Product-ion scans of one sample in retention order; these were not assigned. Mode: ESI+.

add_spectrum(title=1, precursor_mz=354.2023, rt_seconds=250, mz=[142.123,165.065,167.084,152.067,149.111,324.188,332.266,211.114,151.061,311.180], h=[1.000,0.635,0.551,0.371,0.320,0.320,0.320,0.303,0.292,0.287])

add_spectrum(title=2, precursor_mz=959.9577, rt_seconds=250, mz=[492.215,495.226,494.204,493.215,185.984,362.182,129.987,285.193,201.043,607.759], h=[1.000,0.240,0.185,0.175,0.127,0.112,0.107,0.107,0.105,0.105])

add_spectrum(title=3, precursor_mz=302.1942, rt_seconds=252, mz=[166.079,165.069,201.044,203.043,158.048,130.050,146.060,145.057,172.064,173.067], h=[1.000,0.586,0.458,0.444,0.377,0.271,0.240,0.232,0.226,0.224])

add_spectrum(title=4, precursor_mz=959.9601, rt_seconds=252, mz=[492.210,493.217,495.202,494.203,498.860,723.448,129.104,693.197,280.163,354.896], h=[1.000,0.293,0.279,0.252,0.176,0.166,0.159,0.145,0.141,0.141])

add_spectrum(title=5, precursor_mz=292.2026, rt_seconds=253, mz=[292.204,91.053,145.101,141.070,139.973,290.287,249.163,160.975,128.064,171.106], h=[1.000,0.757,0.308,0.196,0.192,0.177,0.174,0.170,0.167,0.167])

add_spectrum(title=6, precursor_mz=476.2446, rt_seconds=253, mz=[275.156,246.124,274.153,98.059,476.247,247.126,473.228,371.191,276.159,180.111], h=[1.000,0.820,0.770,0.648,0.602,0.520,0.465,0.422,0.387,0.359])

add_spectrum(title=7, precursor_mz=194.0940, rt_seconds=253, mz=[194.095,152.062,165.070,178.061,151.053,179.064,94.112,166.064,167.076,128.059], h=[1.000,0.329,0.259,0.230,0.220,0.220,0.195,0.166,0.153,0.141])

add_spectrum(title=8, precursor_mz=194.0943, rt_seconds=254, mz=[194.096,152.061,179.072,178.066,140.055,177.076,146.953,156.972,115.054,55.910], h=[1.000,0.456,0.287,0.241,0.195,0.182,0.175,0.168,0.165,0.162])

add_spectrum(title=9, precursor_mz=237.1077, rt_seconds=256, mz=[154.043,164.862,133.108,207.997,165.038,110.061,105.064,149.017,235.008,156.041], h=[1.000,0.694,0.612,0.571,0.561,0.551,0.510,0.510,0.510,0.500])

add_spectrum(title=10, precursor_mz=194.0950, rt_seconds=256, mz=[152.058,52.000,150.045,156.952,178.076,115.055,140.046,151.056,176.057,108.091], h=[1.000,0.875,0.719,0.687,0.672,0.641,0.625,0.562,0.422,0.359])

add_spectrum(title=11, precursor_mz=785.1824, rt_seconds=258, mz=[424.058,426.055,382.047,442.071,427.062,384.048,425.063,383.052,444.063,340.037], h=[1.000,0.395,0.313,0.244,0.153,0.152,0.146,0.115,0.098,0.081])

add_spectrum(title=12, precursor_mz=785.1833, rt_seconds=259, mz=[424.060,426.059,382.050,384.043,425.060,340.039,383.051,427.063,442.072,342.040], h=[1.000,0.477,0.317,0.271,0.241,0.205,0.135,0.117,0.117,0.090])

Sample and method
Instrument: maXis
Preparation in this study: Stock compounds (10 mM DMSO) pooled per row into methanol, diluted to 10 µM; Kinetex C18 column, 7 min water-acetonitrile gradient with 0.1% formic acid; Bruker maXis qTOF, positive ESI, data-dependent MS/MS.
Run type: standard
Extract: methanol
Dose: 10 µM
Study: NIH Pharmacologically Active Library
